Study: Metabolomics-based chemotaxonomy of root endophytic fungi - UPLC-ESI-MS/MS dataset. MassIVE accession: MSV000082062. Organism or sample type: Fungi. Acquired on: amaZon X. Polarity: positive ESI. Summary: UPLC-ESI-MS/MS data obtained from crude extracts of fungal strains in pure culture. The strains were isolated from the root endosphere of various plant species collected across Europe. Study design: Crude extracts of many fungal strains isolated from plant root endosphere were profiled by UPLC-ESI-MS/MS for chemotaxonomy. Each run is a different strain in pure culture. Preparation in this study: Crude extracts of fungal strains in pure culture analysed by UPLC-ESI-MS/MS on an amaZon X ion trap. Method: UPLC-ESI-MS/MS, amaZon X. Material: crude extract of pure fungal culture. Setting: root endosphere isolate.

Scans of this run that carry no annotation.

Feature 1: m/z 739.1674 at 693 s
456.3903: 100.0%, 482.3555: 46.5%, 474.3623: 45.3%, 457.4049: 28.6%, 236.1237: 21.1%, 500.3487: 16.3%,
483.3636: 15.3%, 475.3598: 11.4%, 501.3622: 3.8%, 458.4100: 3.7%, 484.3799: 3.7%, 412.3930: 2.1%,
599.4264: 2.1%

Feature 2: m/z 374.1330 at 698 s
356.1675: 100.0%, 346.1531: 24.3%, 357.1816: 18.1%, 175.1452: 16.1%, 170.0787: 10.6%, 347.1802: 9.0%,
200.0685: 8.9%, 328.2046: 5.0%, 177.1632: 4.9%, 205.1977: 4.4%, 144.0291: 4.4%, 344.1363: 3.3%,
176.1168: 3.2%, 184.0660: 3.0%

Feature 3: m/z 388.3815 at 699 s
370.1984: 100.0%, 360.2331: 65.8%, 371.1851: 25.6%, 361.2423: 14.6%, 191.1684: 12.5%, 189.1035: 11.3%,
184.0390: 9.6%, 200.0677: 8.4%, 170.0581: 7.2%, 219.1415: 3.6%, 217.1258: 3.1%, 198.0993: 2.9%,
171.0189: 2.7%, 144.0570: 2.7%

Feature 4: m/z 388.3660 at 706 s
370.1953: 100.0%, 360.2129: 69.9%, 371.2350: 14.6%, 170.0570: 11.6%, 189.1123: 10.9%, 191.1623: 10.0%,
184.0721: 9.5%, 252.0612: 9.5%, 219.1265: 9.3%, 369.1852: 8.1%, 203.1406: 6.6%, 342.1328: 6.1%,
346.3008: 5.2%, 200.0701: 5.0%

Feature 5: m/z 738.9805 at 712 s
456.3928: 100.0%, 482.3483: 49.0%, 474.3851: 42.4%, 457.3444: 27.6%, 236.1039: 16.1%, 483.3195: 13.3%,
475.3656: 11.9%, 500.3699: 10.2%, 501.3615: 6.2%, 237.1368: 4.1%, 458.3401: 3.9%, 484.4313: 2.5%

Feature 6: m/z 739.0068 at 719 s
456.3778: 100.0%, 482.3655: 46.8%, 474.3465: 44.1%, 457.3756: 24.2%, 483.3790: 17.9%, 236.0809: 16.8%,
500.3898: 16.7%, 475.3551: 15.1%, 458.3600: 3.9%, 501.3328: 2.9%, 484.3326: 2.1%

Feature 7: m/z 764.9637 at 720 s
482.3785: 100.0%, 500.3902: 45.6%, 483.3750: 24.2%, 501.3723: 14.0%, 236.0970: 8.8%, 484.3637: 5.2%,
502.3227: 2.1%

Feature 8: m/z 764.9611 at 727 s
482.3664: 100.0%, 500.3499: 43.7%, 483.3626: 32.4%, 236.1550: 13.9%, 501.4085: 13.7%, 484.3392: 4.1%

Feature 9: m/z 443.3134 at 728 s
423.2074: 100.0%, 425.2705: 59.4%, 424.2152: 37.3%, 407.3276: 25.7%, 426.2621: 24.4%, 406.2620: 23.3%,
301.1117: 16.0%, 362.1075: 14.9%, 405.2003: 13.0%, 311.2415: 12.8%, 397.2586: 10.2%, 395.2007: 10.2%,
283.2312: 10.2%, 285.1855: 10.0%

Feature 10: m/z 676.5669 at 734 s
563.2247: 100.0%, 336.1269: 64.1%, 549.2292: 52.8%, 350.1597: 42.4%, 463.2738: 24.3%, 337.1634: 23.0%,
564.2163: 18.4%, 218.0458: 14.6%, 354.0931: 11.2%, 449.2498: 10.6%, 550.2128: 8.7%, 368.1773: 6.4%,
232.1243: 6.1%, 450.1916: 4.9%

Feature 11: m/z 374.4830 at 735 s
356.1647: 100.0%, 346.1890: 26.9%, 175.1862: 19.3%, 357.1792: 17.2%, 177.1482: 8.9%, 200.0277: 7.5%,
170.0712: 6.7%, 144.0333: 5.9%, 347.2220: 5.7%, 205.2244: 4.2%, 184.0753: 3.3%, 213.1410: 2.6%,
176.1305: 2.5%, 231.1265: 2.5%

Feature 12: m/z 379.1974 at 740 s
309.2000: 100.0%, 253.1433: 95.1%, 295.1619: 66.3%, 145.1031: 49.4%, 157.1063: 48.4%, 171.0982: 42.6%,
159.1424: 36.0%, 255.1635: 29.9%, 271.2532: 28.1%, 281.2222: 26.7%, 185.1312: 24.4%, 213.1539: 24.4%,
310.2334: 22.9%, 239.0659: 22.1%

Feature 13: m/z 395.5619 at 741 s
311.1767: 100.0%, 377.2675: 80.0%, 269.1464: 31.8%, 378.2636: 28.9%, 293.1504: 28.1%, 251.1569: 26.1%,
307.1942: 16.0%, 312.2086: 15.9%, 294.1745: 11.4%, 325.2332: 10.9%, 237.2054: 8.5%, 335.2525: 8.1%,
270.1390: 8.0%, 241.1342: 7.5%

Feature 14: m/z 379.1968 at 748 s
293.1495: 100.0%, 253.1036: 98.6%, 295.1926: 84.8%, 171.1019: 65.7%, 251.1412: 64.7%, 159.0694: 56.5%,
309.2026: 56.4%, 157.0910: 36.9%, 307.1972: 29.7%, 197.0936: 28.3%, 199.1033: 26.4%, 185.1012: 26.4%,
213.1085: 24.1%, 297.2477: 23.9%

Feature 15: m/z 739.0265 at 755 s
456.3459: 100.0%, 474.3652: 53.9%, 482.3526: 50.0%, 457.3556: 28.1%, 236.1394: 17.7%, 500.3966: 17.0%,
475.3462: 14.0%, 483.3426: 13.5%, 717.3867: 4.8%, 237.1552: 4.8%, 458.3405: 3.9%, 476.3546: 3.7%,
571.7775: 3.0%, 573.7618: 2.7%

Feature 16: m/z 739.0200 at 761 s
456.3587: 100.0%, 482.3507: 58.7%, 474.3782: 52.3%, 457.4390: 25.0%, 236.1367: 24.9%, 483.3753: 19.0%,
475.3313: 12.6%, 500.2780: 11.6%, 458.4360: 6.0%, 500.4387: 4.9%, 501.3945: 4.5%, 237.2169: 3.4%

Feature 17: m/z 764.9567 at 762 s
482.3965: 100.0%, 500.4023: 42.1%, 483.3523: 24.1%, 501.3670: 11.0%, 675.4774: 9.9%, 236.1293: 8.8%,
484.3137: 7.9%, 438.3421: 3.1%, 747.2673: 2.7%, 502.4971: 2.7%, 480.3102: 2.3%

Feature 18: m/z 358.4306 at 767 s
340.1837: 100.0%, 330.2253: 71.6%, 341.2010: 25.0%, 177.1629: 15.9%, 331.2234: 14.1%, 154.1074: 12.2%,
175.1860: 10.3%, 205.1682: 9.4%, 184.0846: 8.7%, 147.1313: 6.0%, 128.0749: 5.6%, 168.0977: 5.1%,
231.1369: 4.9%, 189.1498: 4.6%

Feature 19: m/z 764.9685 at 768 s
482.3649: 100.0%, 500.3564: 42.5%, 483.3461: 31.4%, 236.0969: 11.0%, 501.3942: 10.4%, 484.4010: 8.3%,
502.4236: 5.8%, 480.4023: 2.2%, 438.3372: 2.1%, 395.3987: 2.0%

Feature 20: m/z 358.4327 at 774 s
340.1904: 100.0%, 330.1923: 81.7%, 341.1804: 19.0%, 205.1588: 16.0%, 331.2369: 12.7%, 154.0574: 12.4%,
184.0965: 11.9%, 177.1368: 11.0%, 175.0976: 10.5%, 168.0492: 7.4%, 128.0625: 6.1%, 212.1080: 4.5%,
189.1565: 4.5%, 147.1144: 4.1%

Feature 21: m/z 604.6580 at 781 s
348.2653: 100.0%, 586.4830: 33.9%, 349.2687: 14.3%, 587.5535: 8.2%, 330.2608: 6.1%, 483.3389: 3.8%,
585.4353: 3.5%, 300.3203: 3.2%, 568.6271: 3.0%, 441.2899: 2.9%, 588.2669: 2.4%, 350.2691: 2.4%,
587.1292: 2.3%, 331.2768: 2.1%

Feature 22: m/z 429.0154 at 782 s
409.2754: 100.0%, 410.2810: 37.7%, 411.3151: 19.8%, 285.1950: 10.3%, 381.2495: 5.3%, 393.2541: 3.8%,
391.2530: 3.5%, 383.3089: 3.3%, 347.0230: 2.6%, 315.1443: 2.6%, 382.2133: 2.3%, 365.2865: 2.3%,
267.1170: 2.2%, 412.3438: 2.1%

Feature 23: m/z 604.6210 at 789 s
348.2920: 100.0%, 586.3802: 47.6%, 587.3227: 36.8%, 483.3648: 33.5%, 585.3548: 26.0%, 585.0557: 24.9%,
557.3404: 24.3%, 349.2127: 19.4%, 265.2267: 18.5%, 484.3503: 17.4%, 475.2986: 17.0%, 515.2719: 15.7%,
447.3656: 14.7%, 523.2953: 14.2%

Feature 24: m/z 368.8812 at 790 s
324.3622: 100.0%, 155.0491: 91.3%, 350.2866: 88.8%, 228.0932: 75.2%, 343.3656: 68.5%, 243.0843: 60.0%,
353.3344: 56.7%, 280.9594: 42.2%, 109.0071: 41.1%, 283.1476: 40.4%, 325.1157: 38.8%, 207.0217: 38.6%,
284.9905: 37.3%, 327.0857: 35.5%

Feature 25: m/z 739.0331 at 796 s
456.3902: 100.0%, 482.3309: 45.5%, 474.3686: 43.5%, 457.3715: 26.6%, 475.3534: 20.0%, 236.0810: 16.9%,
483.3551: 15.0%, 500.3531: 14.3%, 501.4572: 4.4%, 458.3962: 3.7%, 476.2767: 2.1%

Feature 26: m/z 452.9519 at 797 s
312.3348: 100.0%, 313.3326: 22.1%, 310.3598: 10.6%, 184.2050: 6.1%, 434.1165: 2.1%

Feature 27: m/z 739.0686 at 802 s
456.3695: 100.0%, 482.3701: 50.9%, 474.3491: 47.9%, 457.3383: 30.6%, 236.1215: 21.1%, 483.3695: 18.7%,
475.3820: 13.9%, 500.3924: 13.7%, 458.3779: 3.7%, 237.1113: 3.1%, 484.4665: 2.6%, 501.3248: 2.5%

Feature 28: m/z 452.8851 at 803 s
312.3465: 100.0%, 410.1256: 13.4%, 384.0499: 13.2%, 313.3470: 12.1%, 412.0381: 7.9%, 310.3354: 7.8%,
411.0598: 6.7%, 172.1881: 6.4%, 409.2794: 6.3%, 430.8819: 6.0%, 432.7819: 5.8%, 219.0035: 5.7%,
184.1862: 4.1%, 429.0661: 4.1%

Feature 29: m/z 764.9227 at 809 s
482.3856: 100.0%, 484.3904: 89.7%, 500.3793: 49.4%, 502.3789: 42.3%, 480.3338: 37.3%, 483.4305: 30.5%,
236.1277: 29.5%, 485.4210: 29.3%, 675.5704: 17.8%, 481.3411: 10.4%, 503.3950: 10.3%, 498.2919: 9.2%,
501.3977: 6.6%, 486.3829: 5.3%

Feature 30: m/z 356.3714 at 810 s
328.1591: 100.0%, 338.1673: 98.0%, 339.1604: 24.8%, 166.0846: 12.0%, 177.1115: 9.6%, 182.0313: 9.6%,
310.1376: 9.3%, 163.1268: 8.3%, 314.0801: 8.1%, 174.9664: 8.1%, 329.1960: 7.9%, 175.1531: 5.5%,
189.2012: 4.5%, 296.2362: 4.5%

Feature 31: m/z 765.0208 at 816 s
484.3667: 100.0%, 482.3777: 94.9%, 480.3195: 62.3%, 502.4247: 50.3%, 500.3541: 34.4%, 485.3545: 34.4%,
483.4017: 30.4%, 236.1189: 27.3%, 481.3854: 16.0%, 503.3846: 14.0%, 498.4048: 10.6%, 501.3942: 7.7%,
499.3979: 4.0%, 237.1259: 2.7%

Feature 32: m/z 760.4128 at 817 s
673.5241: 100.0%, 674.5483: 41.7%, 596.5161: 21.4%, 501.3751: 17.8%, 502.3617: 16.0%, 741.4423: 15.6%,
503.3739: 11.9%, 477.2190: 10.3%, 757.4949: 7.9%, 686.5665: 7.6%, 597.4735: 7.5%, 758.5460: 7.5%,
480.3217: 7.5%, 742.4805: 7.3%

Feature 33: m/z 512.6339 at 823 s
283.2284: 100.0%, 256.2380: 72.8%, 495.2523: 29.5%, 437.1590: 27.7%, 341.3158: 25.4%, 257.1901: 20.7%,
311.2726: 19.6%, 471.1225: 18.5%, 284.2763: 14.9%, 451.1658: 12.1%, 435.1547: 11.0%, 228.2111: 10.2%,
364.1178: 10.2%, 465.2556: 9.5%

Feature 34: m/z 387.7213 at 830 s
341.2474: 100.0%, 342.2673: 24.5%, 254.1094: 22.0%, 240.9700: 10.8%, 246.9888: 9.4%, 267.1432: 7.5%,
111.1418: 6.3%, 255.1264: 5.8%, 123.0308: 3.8%, 233.0683: 3.8%, 193.0568: 3.5%, 248.9916: 3.5%,
381.4002: 3.3%, 256.1512: 3.1%

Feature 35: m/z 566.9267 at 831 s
387.2509: 100.0%, 388.2526: 94.3%, 341.3012: 68.8%, 387.7424: 59.5%, 388.7382: 32.7%, 551.3647: 18.5%,
342.2324: 16.0%, 385.7421: 14.5%, 507.1959: 12.7%, 389.1729: 11.7%, 433.2859: 6.7%, 386.7036: 6.7%,
462.8032: 6.5%, 389.7642: 6.3%

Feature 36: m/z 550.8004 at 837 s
294.2497: 100.0%, 295.2395: 19.6%, 300.2433: 16.0%, 282.2937: 6.1%, 532.5008: 4.0%, 301.2635: 2.6%,
533.5339: 2.4%, 514.5051: 2.4%

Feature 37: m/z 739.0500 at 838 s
456.3474: 100.0%, 482.3460: 65.9%, 474.3784: 63.3%, 457.3566: 30.2%, 483.3575: 18.0%, 500.3690: 16.0%,
236.1023: 15.9%, 475.3087: 14.6%, 501.4209: 6.8%, 458.3092: 4.8%, 475.4145: 2.9%, 484.3969: 2.6%,
237.1285: 2.3%, 597.2351: 2.2%

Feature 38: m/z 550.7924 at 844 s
294.2661: 100.0%, 295.2267: 26.3%, 300.1836: 21.1%, 533.3256: 15.6%, 531.3994: 12.6%, 532.4672: 10.9%,
282.2516: 10.1%, 534.2498: 9.7%, 533.5236: 9.3%, 393.1221: 8.9%, 343.1325: 8.3%, 405.1363: 6.2%,
419.2092: 5.6%, 281.0535: 5.5%

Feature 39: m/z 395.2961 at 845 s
377.2841: 100.0%, 311.1973: 79.8%, 269.1587: 46.4%, 293.1942: 46.2%, 251.1709: 36.0%, 325.1928: 29.7%,
335.1952: 22.1%, 307.1977: 21.5%, 378.2411: 19.3%, 312.1187: 17.2%, 211.1775: 14.4%, 294.2365: 13.7%,
268.1312: 8.2%, 271.2666: 8.1%

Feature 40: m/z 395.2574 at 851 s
377.2621: 100.0%, 311.1946: 93.3%, 375.3116: 85.2%, 269.1414: 43.7%, 251.1440: 39.0%, 293.2083: 38.5%,
378.3143: 31.4%, 268.1774: 28.0%, 325.1599: 25.9%, 215.0787: 24.9%, 267.1757: 22.9%, 241.1342: 20.2%,
253.1930: 18.7%, 307.1794: 18.2%

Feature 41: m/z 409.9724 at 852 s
285.1255: 100.0%, 339.1093: 37.0%, 283.1362: 36.6%, 286.1293: 34.6%, 391.2758: 25.6%, 189.0770: 20.6%,
267.1240: 18.2%, 392.2210: 18.1%, 393.2689: 17.2%, 269.0665: 14.0%, 284.1018: 11.5%, 191.0434: 10.7%,
353.1690: 10.5%, 340.0864: 10.4%

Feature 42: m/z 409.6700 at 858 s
285.1351: 100.0%, 391.2647: 62.0%, 339.1454: 38.0%, 283.0914: 37.0%, 191.0225: 33.8%, 311.1367: 31.7%,
296.1497: 25.0%, 229.0874: 23.5%, 393.2563: 23.5%, 298.1779: 21.2%, 392.2972: 20.6%, 189.1426: 19.3%,
249.0652: 19.1%, 231.0931: 19.1%

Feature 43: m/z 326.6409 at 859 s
186.2112: 100.0%, 284.2574: 25.4%, 187.2403: 11.0%, 184.1978: 7.9%, 285.2573: 4.7%, 185.1839: 2.4%,
267.0240: 2.0%

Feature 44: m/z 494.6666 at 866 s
270.3093: 100.0%, 271.2725: 21.4%, 381.2629: 9.5%, 268.3203: 6.5%, 433.3419: 6.3%, 242.2296: 5.8%,
340.1780: 5.8%, 477.1967: 5.4%, 242.0482: 5.0%, 353.0233: 4.9%, 477.4540: 4.9%, 419.3616: 4.7%,
459.3704: 4.4%, 342.6782: 4.2%

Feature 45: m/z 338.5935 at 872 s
321.2717: 100.0%, 303.2723: 77.7%, 304.2735: 17.2%, 322.2698: 16.9%, 135.1034: 15.5%, 282.2845: 7.7%,
111.1090: 7.7%, 149.1032: 7.4%, 163.0459: 6.9%, 219.1949: 6.7%, 254.1863: 6.2%, 233.1448: 5.8%,
109.0864: 5.6%, 240.1928: 5.5%

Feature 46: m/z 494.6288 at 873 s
270.2646: 100.0%, 352.1368: 37.3%, 351.1318: 32.2%, 381.1134: 30.6%, 477.4657: 30.3%, 475.2556: 21.0%,
364.6599: 19.8%, 353.1630: 19.5%, 476.2810: 19.1%, 335.1962: 18.3%, 365.1708: 18.0%, 247.1670: 17.1%,
477.2162: 17.0%, 449.4391: 16.8%

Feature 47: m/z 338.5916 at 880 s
321.2847: 100.0%, 303.2642: 89.9%, 322.2455: 20.7%, 304.2719: 15.0%, 121.0405: 11.1%, 149.1048: 10.8%,
163.1019: 9.9%, 135.0792: 8.7%, 111.1155: 8.3%, 254.2591: 7.2%, 125.0779: 6.8%, 177.1703: 5.8%,
109.1168: 5.8%, 191.1429: 5.6%

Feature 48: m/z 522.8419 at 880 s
298.3662: 100.0%, 270.3146: 91.5%, 271.2881: 18.4%, 296.3672: 6.8%

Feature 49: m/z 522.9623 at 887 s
298.3099: 100.0%, 270.3088: 80.5%, 299.3551: 21.6%, 449.2109: 9.7%, 265.2934: 7.2%, 300.2311: 5.7%,
493.4457: 4.9%, 505.3305: 4.5%, 264.2582: 4.2%, 268.3051: 4.2%, 515.2026: 3.8%, 393.7094: 3.7%,
437.2094: 3.6%, 391.1816: 3.5%

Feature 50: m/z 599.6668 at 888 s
582.5018: 100.0%, 597.4595: 79.5%, 399.2561: 53.0%, 583.5033: 46.1%, 371.2289: 35.9%, 475.2359: 29.9%,
419.2043: 29.2%, 313.1595: 28.0%, 372.2321: 17.7%, 564.3465: 15.0%, 580.2767: 15.0%, 455.3603: 13.6%,
289.1395: 12.3%, 538.3801: 12.2%

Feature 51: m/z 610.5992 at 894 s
355.0271: 100.0%, 355.9972: 21.9%, 268.8904: 14.4%, 357.0235: 8.6%, 284.9518: 5.1%, 285.8704: 4.1%,
269.8847: 2.5%, 270.9243: 2.3%

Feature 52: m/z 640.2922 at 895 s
623.3798: 100.0%, 371.1198: 19.3%, 385.1796: 13.1%, 624.3541: 12.6%, 620.3830: 12.3%, 624.1472: 10.8%,
622.2145: 10.7%, 381.2429: 10.1%, 329.1458: 9.4%, 196.0472: 9.2%, 376.2283: 9.1%, 382.1705: 9.0%,
431.3343: 8.6%, 214.1075: 8.5%

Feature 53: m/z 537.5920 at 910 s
255.0865: 100.0%, 497.1610: 14.1%, 251.0329: 12.4%, 197.0182: 11.3%, 195.0511: 10.9%, 213.0588: 9.7%,
256.2123: 7.9%, 425.1946: 7.2%, 519.3884: 6.3%, 471.2893: 6.0%, 341.3082: 5.1%, 480.3244: 3.8%,
520.2108: 3.7%, 491.3050: 3.6%

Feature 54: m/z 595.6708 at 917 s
313.1522: 100.0%, 255.1303: 26.0%, 271.1076: 14.9%, 314.1768: 13.6%, 256.0576: 2.6%, 213.0483: 2.4%

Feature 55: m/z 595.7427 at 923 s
313.1352: 100.0%, 255.1069: 31.5%, 271.1176: 22.7%, 314.1422: 17.6%, 256.0919: 4.7%, 213.0158: 4.6%,
579.4156: 2.6%, 313.8078: 2.4%, 537.4476: 2.3%

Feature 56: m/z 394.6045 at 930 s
134.0734: 100.0%, 323.2188: 43.7%, 322.2018: 29.0%, 282.2014: 10.8%, 135.1285: 9.3%, 252.1059: 4.9%,
324.4007: 3.1%, 118.0897: 2.7%, 170.0856: 2.3%

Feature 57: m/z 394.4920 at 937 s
268.1372: 100.0%, 269.1450: 35.0%, 134.0946: 31.8%, 267.1686: 17.9%, 335.2171: 15.8%, 323.2151: 13.3%,
199.0939: 9.4%, 322.2361: 8.9%, 251.1672: 8.6%, 270.1088: 7.1%, 265.1714: 6.6%, 211.1059: 6.3%,
309.1589: 6.3%, 227.1624: 5.4%

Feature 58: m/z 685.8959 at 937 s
515.3567: 100.0%, 203.1155: 72.1%, 640.3658: 37.9%, 405.1156: 34.0%, 495.3029: 29.1%, 675.3037: 28.3%,
493.1781: 27.7%, 507.3344: 24.5%, 513.2717: 24.2%, 615.4598: 21.0%, 628.3649: 19.8%, 619.3347: 18.2%,
393.2407: 17.9%, 651.2721: 17.5%

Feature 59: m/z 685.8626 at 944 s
515.6818: 100.0%, 447.0845: 85.4%, 599.2955: 82.3%, 680.9281: 82.1%, 515.2731: 81.0%, 574.1783: 57.8%,
681.6340: 46.8%, 430.1468: 46.1%, 683.3417: 45.0%, 437.1157: 43.6%, 639.1783: 42.2%, 235.0530: 41.4%,
564.3041: 38.2%, 598.3190: 36.9%

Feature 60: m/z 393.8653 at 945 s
134.0847: 100.0%, 268.1237: 80.3%, 323.1929: 38.0%, 322.1882: 33.2%, 269.1820: 29.7%, 267.1065: 15.9%,
335.2271: 13.7%, 251.1730: 9.8%, 135.0989: 9.6%, 199.0711: 8.7%, 211.0307: 8.6%, 336.2136: 8.6%,
282.1552: 8.4%, 309.1759: 8.3%

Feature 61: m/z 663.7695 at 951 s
607.3204: 100.0%, 551.3077: 77.0%, 552.2599: 30.2%, 608.2822: 28.5%, 495.2455: 23.8%, 496.3015: 12.6%,
553.2535: 5.4%, 609.2897: 4.8%, 549.3118: 4.7%, 497.2415: 2.9%, 336.2796: 2.7%, 489.2910: 2.1%

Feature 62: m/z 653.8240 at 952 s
371.2184: 100.0%, 313.1394: 28.8%, 329.1611: 20.6%, 372.1957: 13.3%, 317.1241: 8.7%, 314.1127: 8.3%,
271.0875: 7.5%, 373.2321: 6.3%, 330.0447: 3.0%, 317.2981: 2.9%, 554.2837: 2.4%, 636.2567: 2.4%,
272.1558: 2.3%, 629.6780: 2.3%

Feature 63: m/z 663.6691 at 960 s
607.2810: 100.0%, 551.3110: 80.0%, 608.3226: 27.6%, 552.3099: 22.1%, 495.2660: 21.0%, 496.2357: 17.2%,
549.2655: 14.8%, 336.1393: 14.5%, 449.2091: 6.5%, 550.2336: 6.3%, 337.1376: 6.0%, 489.3336: 2.9%,
490.2752: 2.9%, 497.2890: 2.7%

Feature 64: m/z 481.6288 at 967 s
355.1730: 100.0%, 356.1557: 26.0%, 325.1427: 10.1%, 453.2526: 9.2%, 283.1554: 5.7%, 239.1162: 3.7%,
465.4400: 3.7%, 284.1957: 3.7%, 463.2831: 3.2%, 217.1279: 2.6%, 352.1794: 2.6%, 338.1667: 2.5%,
330.1218: 2.5%, 289.1057: 2.4%

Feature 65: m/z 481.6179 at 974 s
355.2047: 100.0%, 283.0779: 77.1%, 465.2839: 43.5%, 270.2972: 30.3%, 463.3352: 26.7%, 464.3770: 25.5%,
410.2835: 18.8%, 325.0118: 18.6%, 435.1500: 18.1%, 462.3951: 17.8%, 353.2427: 17.7%, 354.2097: 17.1%,
352.1696: 17.0%, 339.1982: 17.0%

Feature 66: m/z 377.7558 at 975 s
293.1447: 100.0%, 251.1467: 55.8%, 250.1120: 45.0%, 157.0460: 42.9%, 159.1128: 39.5%, 253.1036: 38.2%,
252.1492: 35.2%, 209.0424: 31.0%, 171.1263: 23.2%, 185.1113: 22.7%, 307.1589: 21.6%, 197.0848: 18.6%,
297.2370: 17.6%, 183.1348: 15.6%

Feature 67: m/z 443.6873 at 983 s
261.0814: 100.0%, 427.3044: 89.6%, 425.3359: 25.2%, 302.1784: 22.9%, 342.1158: 22.3%, 316.1310: 21.6%,
339.1042: 21.4%, 409.3898: 21.4%, 407.2004: 20.5%, 303.1695: 16.6%, 426.1203: 16.3%, 313.3655: 15.8%,
393.2563: 15.4%, 338.0565: 15.3%

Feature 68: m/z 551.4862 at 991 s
465.2151: 100.0%, 425.1080: 73.3%, 534.3767: 64.8%, 509.4003: 64.2%, 533.3320: 50.3%, 479.2306: 45.9%,
468.3176: 39.8%, 532.3547: 39.8%, 313.1265: 38.3%, 355.2732: 35.4%, 199.0242: 35.0%, 299.1540: 31.3%,
485.8967: 31.3%, 287.0088: 30.7%

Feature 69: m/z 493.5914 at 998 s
381.2629: 100.0%, 382.2084: 27.3%, 269.0435: 13.7%, 353.1302: 4.5%, 352.1183: 4.3%, 475.2665: 3.6%,
337.0863: 2.9%, 383.3668: 2.6%, 452.8046: 2.3%, 326.9135: 2.2%, 409.3021: 2.2%, 415.3344: 2.2%,
155.0722: 2.0%

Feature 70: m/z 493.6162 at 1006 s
381.1909: 100.0%, 269.0148: 16.7%, 382.2620: 14.8%, 474.3365: 14.2%, 353.1311: 13.2%, 461.3317: 12.7%,
476.3418: 9.8%, 452.2714: 8.5%, 475.2296: 8.1%, 491.3562: 8.0%, 477.3009: 7.8%, 337.1097: 7.7%,
447.2000: 7.5%, 339.0630: 7.2%

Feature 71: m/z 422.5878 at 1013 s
336.2291: 100.0%, 337.2375: 37.9%, 134.0798: 24.5%, 148.0937: 13.5%, 350.2203: 11.9%, 322.2290: 8.3%,
351.2611: 8.0%, 195.0219: 6.0%, 323.1929: 5.0%, 296.2193: 4.4%, 338.3097: 4.3%, 378.2154: 3.7%,
135.0209: 3.2%, 377.2306: 2.8%

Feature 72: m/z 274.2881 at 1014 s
256.1990: 100.0%, 254.2564: 35.0%, 102.1413: 13.1%, 106.1089: 6.8%, 255.1115: 6.1%, 257.2086: 4.0%,
230.2355: 2.7%, 229.0218: 2.6%, 213.1782: 2.4%, 148.9593: 2.2%, 227.0866: 2.1%, 228.1853: 2.0%

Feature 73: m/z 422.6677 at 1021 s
336.2595: 100.0%, 337.2307: 30.8%, 322.1958: 12.7%, 350.2386: 10.4%, 148.0951: 9.9%, 134.0977: 9.1%,
351.1976: 5.2%, 338.2736: 4.8%, 364.1906: 4.7%, 296.1953: 4.2%, 365.2534: 3.9%, 195.1095: 3.5%,
149.1176: 3.0%, 352.2228: 2.5%

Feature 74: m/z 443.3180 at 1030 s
315.0930: 100.0%, 301.0432: 83.2%, 427.2037: 71.2%, 261.0618: 66.1%, 300.1399: 49.7%, 372.2368: 45.5%,
397.1489: 37.8%, 337.1573: 37.8%, 306.7725: 34.0%, 419.6780: 32.2%, 385.1987: 31.2%, 387.1571: 30.3%,
261.2563: 29.7%, 327.1442: 29.4%

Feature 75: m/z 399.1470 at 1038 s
327.2050: 100.0%, 381.1792: 66.0%, 379.2968: 62.5%, 382.3879: 58.4%, 299.2809: 49.9%, 355.0979: 44.9%,
217.0252: 39.1%, 305.6880: 38.3%, 212.1985: 37.8%, 336.9807: 32.7%, 202.1794: 32.5%, 271.1027: 32.0%,
338.1202: 31.5%, 174.9726: 30.5%

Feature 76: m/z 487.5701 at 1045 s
305.0979: 100.0%, 471.3304: 45.8%, 345.1327: 36.8%, 337.0928: 31.9%, 339.2012: 25.0%, 441.1596: 21.2%,
344.0620: 20.8%, 345.6597: 20.8%, 343.1077: 19.5%, 450.1877: 16.6%, 429.2079: 16.5%, 335.1259: 16.2%,
360.0794: 16.2%, 431.3264: 15.7%

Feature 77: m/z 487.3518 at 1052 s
305.1202: 100.0%, 337.1542: 47.4%, 471.2892: 46.7%, 339.1396: 42.7%, 345.1996: 40.0%, 303.1550: 33.0%,
353.2020: 29.7%, 360.2131: 26.8%, 341.1123: 26.0%, 469.1410: 24.6%, 438.7408: 23.9%, 344.1085: 23.7%,
285.0748: 23.6%, 351.1335: 22.1%

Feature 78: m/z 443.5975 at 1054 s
261.1039: 100.0%, 427.3154: 47.1%, 244.1198: 45.8%, 338.1487: 43.2%, 426.3320: 40.1%, 306.7813: 39.4%,
337.0450: 28.5%, 315.1109: 26.1%, 341.0660: 24.0%, 339.2532: 23.7%, 385.3252: 22.0%, 425.2264: 21.9%,
316.1785: 20.1%, 356.3636: 19.1%

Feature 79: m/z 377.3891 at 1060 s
293.1763: 100.0%, 251.1620: 30.7%, 294.1642: 25.3%, 253.1924: 20.1%, 307.1715: 16.8%, 283.1913: 15.8%,
297.1944: 15.4%, 183.0582: 11.9%, 237.2162: 9.2%, 197.1182: 9.2%, 227.0920: 8.9%, 213.1197: 8.7%,
209.0961: 8.1%, 252.1667: 8.0%

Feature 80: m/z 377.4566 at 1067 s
293.1507: 100.0%, 251.1280: 48.6%, 307.2101: 46.3%, 171.0708: 39.2%, 253.1096: 28.9%, 223.0850: 27.1%,
197.0826: 26.6%, 335.2843: 23.9%, 308.8384: 21.8%, 279.1287: 19.9%, 294.2094: 18.4%, 227.1305: 15.6%,
226.0620: 15.6%, 321.2067: 15.2%

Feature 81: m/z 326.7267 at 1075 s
186.2007: 100.0%, 301.8038: 10.7%, 306.9833: 9.9%, 303.6893: 9.8%, 187.1575: 9.5%, 159.1846: 5.9%,
243.1997: 5.1%, 276.1290: 4.9%, 314.0401: 4.2%, 267.0914: 4.1%, 184.1740: 4.0%, 232.9914: 3.9%,
310.1498: 3.4%, 279.0798: 3.4%

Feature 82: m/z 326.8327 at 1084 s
186.1928: 100.0%, 317.1172: 16.0%, 303.7533: 11.5%, 301.7895: 10.4%, 304.8031: 9.4%, 196.0872: 8.8%,
149.1534: 8.1%, 232.9210: 7.2%, 184.1875: 6.8%, 265.1114: 6.2%, 289.1091: 6.1%, 268.1106: 5.9%,
163.1155: 5.5%, 302.9454: 5.4%

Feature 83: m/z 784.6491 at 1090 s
599.4064: 100.0%, 527.2958: 68.8%, 598.4232: 60.5%, 761.5941: 59.3%, 707.2015: 51.7%, 552.4630: 51.3%,
502.2974: 50.0%, 526.2014: 48.9%, 767.7211: 45.8%, 598.6492: 45.1%, 753.3074: 43.5%, 761.0141: 42.6%,
448.3021: 42.1%, 769.1306: 41.5%

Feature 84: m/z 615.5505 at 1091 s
597.4458: 100.0%, 598.4426: 35.5%, 523.4220: 21.2%, 541.3665: 18.9%, 337.3275: 10.1%, 505.4215: 8.6%,
297.2435: 8.5%, 570.2100: 8.5%, 596.3512: 8.4%, 513.4047: 8.1%, 533.3867: 7.9%, 475.0991: 7.9%,
503.2482: 7.8%, 581.9493: 7.8%

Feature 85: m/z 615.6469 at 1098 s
597.4167: 100.0%, 598.4686: 41.1%, 523.4189: 27.5%, 517.3317: 14.2%, 505.4272: 13.6%, 541.4762: 13.1%,
596.5043: 12.1%, 317.1935: 11.6%, 599.5992: 11.4%, 593.2781: 11.3%, 297.1117: 11.2%, 594.4434: 10.4%,
337.2410: 10.4%, 575.5404: 10.3%

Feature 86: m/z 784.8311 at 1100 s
774.5928: 100.0%, 501.3421: 90.2%, 765.4119: 89.2%, 764.3494: 71.8%, 736.4913: 70.6%, 735.3337: 69.5%,
736.7111: 66.7%, 663.8658: 65.6%, 755.4485: 59.8%, 760.1550: 58.7%, 689.5847: 58.1%, 765.7473: 54.3%,
767.1638: 53.7%, 781.7342: 52.3%

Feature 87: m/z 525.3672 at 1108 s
443.9838: 100.0%, 445.0055: 91.7%, 521.4838: 76.1%, 505.4560: 61.3%, 502.5477: 58.1%, 506.0957: 53.2%,
504.3115: 52.7%, 517.8730: 50.9%, 507.5740: 50.5%, 477.8483: 48.8%, 487.2154: 46.3%, 508.4930: 46.3%,
503.7546: 44.1%, 415.9909: 43.7%

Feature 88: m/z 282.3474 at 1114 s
247.1809: 100.0%, 265.1965: 78.0%, 183.9931: 36.2%, 177.1411: 35.0%, 163.0707: 31.3%, 149.0705: 27.2%,
249.1034: 24.3%, 261.9958: 23.0%, 259.9477: 19.3%, 264.9398: 18.6%, 109.1190: 18.4%, 257.7257: 18.0%,
201.8735: 17.5%, 205.1012: 16.5%

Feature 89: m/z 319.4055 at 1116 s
301.0722: 100.0%, 283.0667: 92.5%, 218.9604: 40.8%, 231.0104: 33.5%, 297.7757: 17.2%, 267.0726: 17.1%,
302.0085: 16.1%, 248.9698: 13.1%, 257.1043: 12.8%, 284.0330: 11.1%, 299.9760: 9.2%, 291.7989: 9.1%,
236.8808: 7.2%, 295.7176: 7.2%

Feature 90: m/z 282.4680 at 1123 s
247.2013: 100.0%, 265.1868: 77.6%, 248.1617: 23.8%, 266.2332: 20.0%, 212.1224: 19.4%, 241.1589: 17.9%,
165.1863: 16.3%, 151.0964: 16.2%, 149.0949: 15.8%, 254.9017: 14.4%, 260.9202: 14.0%, 163.0805: 13.2%,
153.1698: 11.9%, 135.0268: 11.7%

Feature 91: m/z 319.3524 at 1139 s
301.0862: 100.0%, 283.0679: 81.4%, 231.0274: 37.9%, 219.0375: 34.7%, 302.1115: 23.7%, 267.0295: 22.6%,
284.0791: 18.9%, 257.1398: 13.1%, 299.7991: 11.7%, 248.9480: 7.8%, 297.7665: 7.8%, 217.0516: 7.4%,
265.0661: 6.8%, 291.8278: 6.5%
